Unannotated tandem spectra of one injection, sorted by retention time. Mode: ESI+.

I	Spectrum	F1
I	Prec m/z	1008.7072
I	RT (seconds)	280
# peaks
(1008.7083) 100
(621.4212) 22
(536.3710) 20
(252.1959) 11
(622.4234) 10
(465.3306) 6
(537.3727) 6
(369.2076) 6
(734.5093) 4
(819.5618) 4
(735.5094) 3
(275.2058) 3
(409.1990) 2
(387.2178) 2

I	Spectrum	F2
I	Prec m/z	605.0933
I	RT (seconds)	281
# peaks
(245.0446) 100
(245.0915) 82
(275.0557) 81
(231.0280) 41
(273.0403) 28
(217.0973) 25
(215.0332) 21
(247.0593) 20
(243.0294) 19
(260.0301) 19
(293.0943) 19
(261.0397) 18
(303.0500) 17
(246.0972) 16

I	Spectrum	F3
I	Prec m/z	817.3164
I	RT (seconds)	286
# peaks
(293.0955) 100
(361.1584) 75
(245.0918) 57
(362.1615) 17
(294.0984) 16
(246.0960) 11
(153.0362) 10
(313.1555) 5
(187.0527) 4
(295.0943) 4
(363.1580) 4
(217.0967) 4
(218.1042) 3

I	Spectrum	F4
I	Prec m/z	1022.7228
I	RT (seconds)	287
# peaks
(1022.7233) 100
(649.4528) 9
(635.4363) 8
(564.3993) 8
(550.3828) 7
(280.2266) 5
(748.5220) 4
(650.4611) 4
(636.4420) 4
(266.2118) 4
(565.4037) 3
(275.2060) 3
(749.5240) 3
(833.5780) 3

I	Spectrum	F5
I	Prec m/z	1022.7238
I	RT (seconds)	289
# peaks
(1022.7235) 100
(649.4540) 11
(564.4011) 10
(280.2270) 8
(635.4388) 6
(550.3856) 5
(748.5218) 5
(650.4564) 5
(493.3641) 3
(565.4048) 3
(833.5725) 3
(275.2069) 3
(636.4401) 3
(749.5241) 2

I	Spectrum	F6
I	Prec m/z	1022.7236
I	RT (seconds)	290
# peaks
(1022.7245) 100
(649.4555) 16
(564.4022) 14
(280.2271) 11
(650.4592) 8
(748.5209) 6
(493.3629) 5
(565.4036) 5
(506.3487) 4
(833.5763) 4
(190.1541) 4
(275.2085) 4
(238.1231) 3
(291.1120) 2

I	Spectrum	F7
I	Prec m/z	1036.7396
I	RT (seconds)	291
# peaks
(1036.7394) 100
(649.4537) 19
(1034.7244) 17
(564.4019) 14
(280.2266) 8
(650.4543) 6
(762.5370) 5
(506.3464) 4
(493.3633) 4
(565.4014) 4
(647.4381) 4
(847.5925) 3
(562.3850) 3
(275.2070) 3

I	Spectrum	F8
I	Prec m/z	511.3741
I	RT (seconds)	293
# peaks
(508.3548) 100
(237.1523) 43
(236.1490) 40
(238.1544) 31
(509.3567) 30
(84.0806) 22
(333.2046) 13
(252.2321) 11
(332.2022) 10
(490.3453) 10
(280.2275) 8
(239.1569) 5
(331.1998) 3

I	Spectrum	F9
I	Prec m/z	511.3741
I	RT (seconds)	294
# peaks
(508.3548) 100
(84.0807) 62
(237.1526) 53
(236.1490) 48
(238.1539) 37
(509.3577) 31
(252.2320) 30
(280.2273) 23
(333.2052) 12
(332.2018) 12
(490.3425) 12
(331.1998) 6
(253.2359) 6
(238.1238) 6

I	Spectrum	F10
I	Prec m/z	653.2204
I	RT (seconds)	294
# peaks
(460.2485) 100
(635.2104) 86
(476.2449) 42
(442.2381) 40
(636.2126) 37
(637.2087) 37
(506.1985) 29
(461.2510) 27
(445.0355) 23
(653.2202) 21
(191.1786) 20
(524.2124) 18
(458.2319) 17
(477.2451) 15

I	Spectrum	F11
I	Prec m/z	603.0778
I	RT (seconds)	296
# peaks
(245.0446) 100
(273.0404) 23
(246.0486) 14
(202.0279) 5
(247.0531) 5
(137.0579) 3

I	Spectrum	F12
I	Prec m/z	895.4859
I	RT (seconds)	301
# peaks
(440.2798) 100
(468.2745) 89
(441.2828) 30
(469.2779) 26
(631.3382) 24
(450.2648) 17
(422.2691) 15
(632.3412) 9
(778.4073) 5
(451.2669) 5
(423.2727) 5
(442.2859) 5
(470.2813) 5
(613.3282) 4

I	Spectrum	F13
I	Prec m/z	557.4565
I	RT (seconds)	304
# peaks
(557.4580) 100
(161.1315) 16
(521.4347) 13
(119.0855) 11
(175.1474) 10
(147.1169) 9
(109.1011) 9
(123.1156) 9
(539.4456) 9
(123.0795) 9
(95.0850) 8
(145.1001) 7
(317.2491) 7
(173.1322) 7

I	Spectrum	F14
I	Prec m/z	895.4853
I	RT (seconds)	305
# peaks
(516.2744) 100
(615.3425) 58
(488.2783) 56
(517.2778) 37
(616.3446) 28
(714.4109) 25
(489.2827) 19
(715.4167) 13
(498.2633) 8
(518.2798) 8
(617.3496) 7
(481.3502) 6
(470.2690) 6
(686.4187) 5

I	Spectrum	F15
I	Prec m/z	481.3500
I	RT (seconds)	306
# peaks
(308.2947) 100
(481.3505) 56
(309.2977) 22
(239.1602) 13
(123.0391) 5
(265.1751) 4
(123.0796) 4

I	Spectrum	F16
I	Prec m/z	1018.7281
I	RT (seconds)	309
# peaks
(1018.7287) 100
(631.4425) 24
(546.3903) 16
(475.3521) 11
(632.4455) 9
(280.2273) 9
(744.5242) 5
(547.3934) 5
(190.1552) 4
(476.3557) 3
(745.5331) 3
(829.5772) 3
(275.2094) 3
(633.4526) 3

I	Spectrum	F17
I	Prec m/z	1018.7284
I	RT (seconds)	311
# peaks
(1018.7278) 100
(631.4434) 26
(546.3904) 17
(475.3528) 14
(632.4440) 12
(280.2277) 10
(744.5292) 7
(190.1544) 5
(547.3929) 5
(829.5792) 4
(633.4510) 3
(476.3572) 3
(275.2091) 3
(745.5343) 3

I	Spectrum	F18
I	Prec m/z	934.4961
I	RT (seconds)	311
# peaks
(440.2810) 100
(468.2749) 73
(422.2673) 36
(441.2841) 33
(263.1380) 31
(479.3370) 28
(469.2776) 26
(450.2667) 25
(624.3669) 20
(445.2424) 20
(346.1772) 17
(123.0790) 13
(197.0777) 12
(123.0419) 11

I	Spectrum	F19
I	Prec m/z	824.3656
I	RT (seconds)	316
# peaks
(319.1174) 100
(488.2427) 47
(301.1085) 23
(489.2479) 19
(506.2492) 17
(320.1211) 16
(504.3338) 15
(273.1116) 12
(205.0495) 9
(470.2341) 9
(497.2876) 8
(490.2495) 6
(193.0480) 5
(505.3378) 5

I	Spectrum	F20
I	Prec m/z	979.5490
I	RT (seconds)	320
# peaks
(334.1765) 100
(445.2446) 99
(360.1926) 50
(346.1754) 49
(638.3884) 47
(542.2984) 41
(516.2811) 29
(446.2470) 27
(335.1786) 21
(841.4823) 20
(397.2442) 18
(199.1080) 17
(539.3201) 15
(639.3911) 15

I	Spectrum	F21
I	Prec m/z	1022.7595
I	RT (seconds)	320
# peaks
(1022.7592) 100
(635.4725) 21
(550.4213) 14
(280.2262) 12
(636.4780) 7
(551.4258) 5
(1020.7453) 5
(748.5623) 5
(833.6143) 4
(479.3833) 3
(190.1536) 2
(275.2057) 2
(388.2915) 2
(252.2336) 2

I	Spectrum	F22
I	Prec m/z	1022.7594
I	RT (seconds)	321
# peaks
(1022.7602) 100
(635.4739) 21
(550.4234) 16
(280.2275) 12
(636.4767) 8
(551.4224) 5
(748.5590) 5
(833.6132) 4
(479.3846) 4
(190.1550) 3
(275.2086) 3
(749.5607) 3
(834.6194) 2
(281.2299) 2

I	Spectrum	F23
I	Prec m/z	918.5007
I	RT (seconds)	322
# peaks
(440.2795) 100
(468.2747) 91
(615.3414) 31
(441.2819) 26
(469.2784) 26
(450.2649) 17
(422.2692) 14
(616.3462) 11
(801.4219) 9
(304.1638) 9
(470.2827) 6
(442.2860) 6
(597.3318) 6
(451.2671) 5

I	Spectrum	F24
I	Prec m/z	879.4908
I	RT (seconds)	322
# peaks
(516.2742) 100
(488.2797) 73
(615.3418) 59
(517.2767) 35
(714.4146) 22
(616.3487) 21
(489.2836) 21
(498.2615) 10
(715.4145) 9
(597.3383) 7
(518.2825) 6
(470.2676) 6
(686.4128) 5
(617.3563) 5

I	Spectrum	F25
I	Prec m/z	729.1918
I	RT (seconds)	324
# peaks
(727.4586) 100
(314.1618) 95
(245.0909) 60
(315.1715) 59
(246.0990) 54
(437.2271) 18
(153.0650) 16
(123.0383) 14
(272.0662) 13
(217.0958) 12
(369.1892) 12
(181.0831) 11
(137.0576) 10
(247.1064) 10

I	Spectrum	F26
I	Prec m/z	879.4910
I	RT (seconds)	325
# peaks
(440.2794) 100
(468.2740) 77
(441.2827) 28
(469.2796) 21
(615.3449) 20
(450.2633) 15
(422.2675) 15
(616.3471) 8
(762.4120) 6
(470.2809) 6
(597.3279) 5
(442.2840) 5
(451.2649) 4
(847.4890) 4

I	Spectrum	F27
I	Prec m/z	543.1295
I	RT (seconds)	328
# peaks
(272.0682) 100
(273.0709) 17
(543.1289) 14
(525.1178) 7
(243.0655) 6
(237.1095) 5
(123.0399) 5
(181.0873) 4
(465.1003) 3

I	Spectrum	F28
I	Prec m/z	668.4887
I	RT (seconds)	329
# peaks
(668.4888) 100
(346.2713) 19
(428.2456) 9
(343.1151) 8
(632.4662) 6
(347.2759) 4
(220.0615) 4
(324.2904) 4
(386.2329) 4
(344.1184) 3
(429.2461) 3
(410.2335) 3
(633.4695) 2
(620.4676) 2

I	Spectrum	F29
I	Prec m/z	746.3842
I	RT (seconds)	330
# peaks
(386.2329) 100
(385.1905) 29
(387.2389) 22
(255.1191) 16
(123.0416) 15
(137.0564) 13
(195.0958) 12
(324.2872) 11
(177.0882) 10
(329.1511) 10
(245.0944) 10
(293.0961) 9
(253.1040) 9
(295.1533) 9

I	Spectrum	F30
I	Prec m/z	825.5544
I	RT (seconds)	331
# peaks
(825.5545) 100
(123.0789) 3
(238.1216) 3
(443.2215) 2
(137.0562) 2
(123.0411) 2
(193.0845) 2
(223.0949) 2
(99.0421) 2
(137.0953) 2
(237.1076) 2
(467.3166) 1
(181.0832) 1
(195.1038) 1

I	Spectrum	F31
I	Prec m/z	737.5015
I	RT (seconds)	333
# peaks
(737.5021) 100
(306.2808) 11
(245.0909) 4
(123.0802) 3
(197.0789) 3
(137.0561) 3
(123.0394) 3
(337.2737) 3
(223.0912) 3
(251.1280) 2
(253.1073) 2
(209.0770) 2
(295.1506) 2
(313.1545) 2

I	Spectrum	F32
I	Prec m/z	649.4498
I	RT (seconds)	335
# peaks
(649.4494) 100
(123.0798) 30
(355.2831) 24
(197.0778) 23
(137.0573) 23
(99.0420) 23
(123.0415) 21
(255.1195) 20
(361.2701) 18
(267.1189) 17
(221.1166) 15
(193.0810) 14
(223.0948) 14
(329.1564) 14

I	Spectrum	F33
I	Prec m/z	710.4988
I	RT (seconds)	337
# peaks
(710.4987) 100
(315.1714) 25
(343.1128) 23
(123.0418) 20
(355.2841) 15
(237.1091) 12
(707.4838) 12
(253.1035) 12
(329.1575) 9
(316.1705) 8
(123.0789) 8
(295.1499) 8
(367.1747) 7
(193.0835) 7

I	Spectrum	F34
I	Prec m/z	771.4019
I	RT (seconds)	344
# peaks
(238.1221) 100
(488.2799) 20
(239.1262) 15
(489.2846) 7
(231.0772) 6
(245.0923) 6

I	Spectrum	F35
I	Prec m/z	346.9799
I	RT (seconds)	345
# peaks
(179.9932) 100
(136.0201) 37
(304.2607) 18
(180.9972) 14
(133.1042) 10
(101.0621) 10
(81.0673) 10
(137.0974) 8
(99.0811) 8
(159.1145) 8
(109.0620) 8
(330.2407) 8
(105.0464) 7
(344.2405) 7

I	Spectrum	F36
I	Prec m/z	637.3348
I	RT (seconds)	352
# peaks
(343.1147) 100
(637.3404) 41
(359.1107) 26
(344.1195) 15
(360.1156) 11
(341.1002) 10
(303.1217) 9
(207.0648) 7
(229.0445) 7
(306.2790) 7
(321.1329) 7
(123.0798) 6
(123.0390) 6
(109.1007) 6

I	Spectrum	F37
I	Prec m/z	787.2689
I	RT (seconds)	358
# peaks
(481.2938) 100
(407.2386) 57
(184.0722) 56
(329.1571) 54
(482.2953) 37
(245.0921) 24
(255.1192) 12
(293.0992) 11
(313.1538) 8
(137.0559) 8
(483.3063) 7
(488.2931) 7
(408.2472) 7
(355.2227) 7

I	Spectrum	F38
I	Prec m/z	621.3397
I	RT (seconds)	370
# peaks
(343.1151) 100
(540.0066) 23
(344.1186) 17
(477.9870) 8
(558.0173) 8
(393.9702) 5
(455.9886) 5
(475.9963) 4
(619.4476) 4
(618.3588) 4
(413.9774) 3
(541.0067) 3

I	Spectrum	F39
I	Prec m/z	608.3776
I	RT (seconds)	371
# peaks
(608.3734) 100
(123.0404) 38
(181.0832) 35
(295.1513) 30
(123.0796) 27
(197.0776) 26
(605.4092) 25
(237.1068) 25
(407.2427) 24
(308.2944) 23
(137.0570) 23
(95.0846) 23
(339.1376) 21
(307.1502) 20

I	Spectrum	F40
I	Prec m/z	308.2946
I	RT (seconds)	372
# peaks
(72.0441) 100
(308.2958) 77
(114.0907) 48
(142.1219) 41
(128.1059) 37
(156.1372) 26
(95.0858) 22
(109.1007) 20
(170.1532) 19
(184.1674) 16
(81.0690) 15
(198.1861) 13
(83.0849) 10
(100.0755) 10

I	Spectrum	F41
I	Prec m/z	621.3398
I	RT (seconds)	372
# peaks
(343.1147) 100
(540.0064) 29
(344.1187) 21
(618.3613) 18
(477.9891) 10
(619.3676) 9
(558.0180) 9
(475.9924) 4
(393.9699) 4
(455.9857) 4
(229.0481) 4
(415.9759) 3
(331.9531) 3

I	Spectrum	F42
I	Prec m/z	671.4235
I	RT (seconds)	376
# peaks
(671.4240) 100
(407.2400) 50
(360.2144) 50
(408.2439) 11
(361.2168) 10
(123.0414) 3
(209.0773) 3
(341.1582) 3
(137.0572) 3
(237.1100) 3
(181.0818) 3
(151.0712) 3
(669.4050) 2
(615.3672) 2

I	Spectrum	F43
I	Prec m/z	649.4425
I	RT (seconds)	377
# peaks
(345.1808) 100
(317.1868) 68
(647.4715) 30
(317.1506) 25
(389.1717) 25
(343.1651) 19
(401.2431) 19
(346.1816) 18
(299.1756) 15
(318.1874) 13
(270.1476) 12
(361.1769) 9
(373.2468) 8
(289.1922) 7

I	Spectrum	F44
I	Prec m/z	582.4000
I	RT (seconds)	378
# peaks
(232.1326) 100
(276.1231) 83
(230.1171) 80
(322.1284) 56
(304.1180) 40
(294.1336) 30
(204.1376) 24
(248.1277) 24
(169.0491) 20
(233.1361) 16
(202.1222) 15
(258.1121) 15
(277.1255) 14
(260.1279) 13

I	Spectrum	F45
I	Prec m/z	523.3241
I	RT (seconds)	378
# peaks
(523.3243) 100
(521.3095) 59
(465.2479) 7
(467.2622) 6
(466.2479) 2
(468.2657) 2

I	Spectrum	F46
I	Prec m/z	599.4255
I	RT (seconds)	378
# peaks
(322.1289) 100
(276.1228) 95
(232.1328) 85
(230.1168) 65
(304.1174) 42
(546.3036) 36
(294.1327) 35
(302.1020) 34
(548.3200) 32
(169.0488) 24
(378.1920) 22
(323.1329) 21
(277.1259) 19
(248.1281) 18

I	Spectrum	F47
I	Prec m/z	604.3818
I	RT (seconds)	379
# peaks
(602.3668) 100
(604.3812) 49
(546.3040) 11
(353.1740) 5
(548.3174) 5
(547.3076) 4
(251.1068) 3

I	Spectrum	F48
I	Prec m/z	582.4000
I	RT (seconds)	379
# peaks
(230.1172) 100
(276.1233) 46
(302.1023) 38
(179.0332) 24
(231.1200) 18
(232.1318) 14
(274.1078) 13
(332.1869) 12
(260.0923) 10
(320.1136) 9
(376.1772) 8
(206.0807) 8
(303.1067) 8
(322.1285) 8

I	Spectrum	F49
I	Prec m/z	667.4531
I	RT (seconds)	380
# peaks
(449.2646) 100
(375.1921) 40
(450.2673) 29
(347.1957) 23
(523.3389) 21
(421.2698) 15
(273.1225) 10
(376.1949) 10
(245.1281) 9
(524.3408) 7
(348.1979) 6
(123.0399) 4
(451.2696) 4
(319.2025) 4

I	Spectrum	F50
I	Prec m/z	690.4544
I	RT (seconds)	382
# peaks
(353.1749) 100
(351.1567) 89
(279.1003) 80
(381.1731) 72
(251.1078) 67
(307.0972) 64
(325.1784) 63
(123.0410) 36
(329.1547) 34
(255.1163) 30
(237.1072) 27
(265.0869) 25
(323.1638) 25
(453.2300) 25

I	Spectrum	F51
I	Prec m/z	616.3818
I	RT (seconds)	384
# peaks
(616.3822) 100
(560.3191) 9
(562.3332) 7
(246.1486) 4
(561.3225) 3
(290.1396) 3
(336.1447) 3
(563.3362) 3
(244.1319) 2
(345.1703) 1
(488.2608) 1
(169.0472) 1
(195.0995) 1
(267.1030) 1

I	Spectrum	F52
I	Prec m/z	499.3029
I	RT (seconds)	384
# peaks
(499.3048) 100
(217.0839) 57
(123.0412) 53
(181.0830) 41
(197.0788) 36
(255.1201) 33
(123.0797) 31
(195.0980) 28
(209.0776) 28
(497.2813) 26
(237.1048) 26
(235.1303) 19
(251.1226) 19
(177.0871) 19

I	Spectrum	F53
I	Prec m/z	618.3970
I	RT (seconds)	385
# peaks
(618.3972) 100
(616.3809) 53
(540.0018) 11
(562.3322) 9
(295.0943) 6
(369.1699) 6
(105.0328) 4
(477.9895) 4
(560.3189) 3
(558.0144) 3
(267.1010) 3
(455.9818) 3
(563.3339) 3
(615.4576) 3

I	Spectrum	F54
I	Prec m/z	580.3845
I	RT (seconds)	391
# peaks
(580.3849) 100
(404.2435) 25
(478.3168) 21
(302.1752) 21
(362.2316) 13
(330.1699) 12
(348.1810) 11
(524.3225) 8
(405.2458) 7
(376.2482) 7
(479.3197) 6
(202.1219) 5
(228.1017) 4
(422.2538) 4

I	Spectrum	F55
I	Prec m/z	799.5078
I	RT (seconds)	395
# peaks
(799.5081) 100
(663.4078) 15
(279.1570) 13
(407.2423) 12
(488.2994) 8
(664.4096) 5
(489.3004) 4
(408.2428) 3
(578.3525) 3
(360.2164) 2
(151.0714) 2
(280.1609) 2
(743.4502) 2
(797.4897) 2

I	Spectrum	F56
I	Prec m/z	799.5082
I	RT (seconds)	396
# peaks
(799.5084) 100
(407.2404) 45
(488.2981) 35
(663.4070) 12
(489.3009) 10
(408.2440) 9
(664.4112) 5
(279.1569) 4
(151.0721) 4
(219.1230) 3
(578.3517) 2
(360.2161) 2
(266.1466) 2
(409.2457) 2

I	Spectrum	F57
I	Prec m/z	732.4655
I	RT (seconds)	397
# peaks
(732.4663) 100
(730.4501) 7
(676.4028) 5
(677.4063) 2

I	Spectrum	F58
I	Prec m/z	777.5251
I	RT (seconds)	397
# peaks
(443.1830) 100
(397.1755) 88
(415.1868) 80
(369.1826) 49
(445.2693) 44
(529.3271) 40
(425.1703) 40
(154.0867) 38
(444.1817) 35
(371.1956) 31
(573.3203) 28
(473.2636) 28
(353.1845) 27
(351.1729) 26

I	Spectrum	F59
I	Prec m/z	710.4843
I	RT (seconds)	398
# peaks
(376.1393) 100
(330.1337) 98
(284.1279) 72
(348.1444) 71
(302.1385) 68
(386.1962) 46
(286.1431) 45
(394.1499) 32
(358.1292) 29
(404.2069) 29
(312.1229) 26
(377.1426) 22
(358.2018) 21
(314.1382) 21

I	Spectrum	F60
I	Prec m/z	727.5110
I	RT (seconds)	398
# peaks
(376.1394) 100
(676.4028) 67
(330.1342) 63
(348.1454) 52
(302.1383) 46
(284.1281) 39
(386.1963) 35
(674.3870) 33
(394.1506) 32
(506.2765) 25
(404.2075) 25
(286.1421) 24
(450.2128) 23
(377.1427) 20

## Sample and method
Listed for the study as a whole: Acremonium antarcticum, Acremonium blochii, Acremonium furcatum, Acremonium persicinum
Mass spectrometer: impact HD
Preparation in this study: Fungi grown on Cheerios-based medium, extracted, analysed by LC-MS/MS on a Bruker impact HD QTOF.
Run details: method: LC-MS/MS, Bruker impact HD; medium: Cheerios-based medium
Data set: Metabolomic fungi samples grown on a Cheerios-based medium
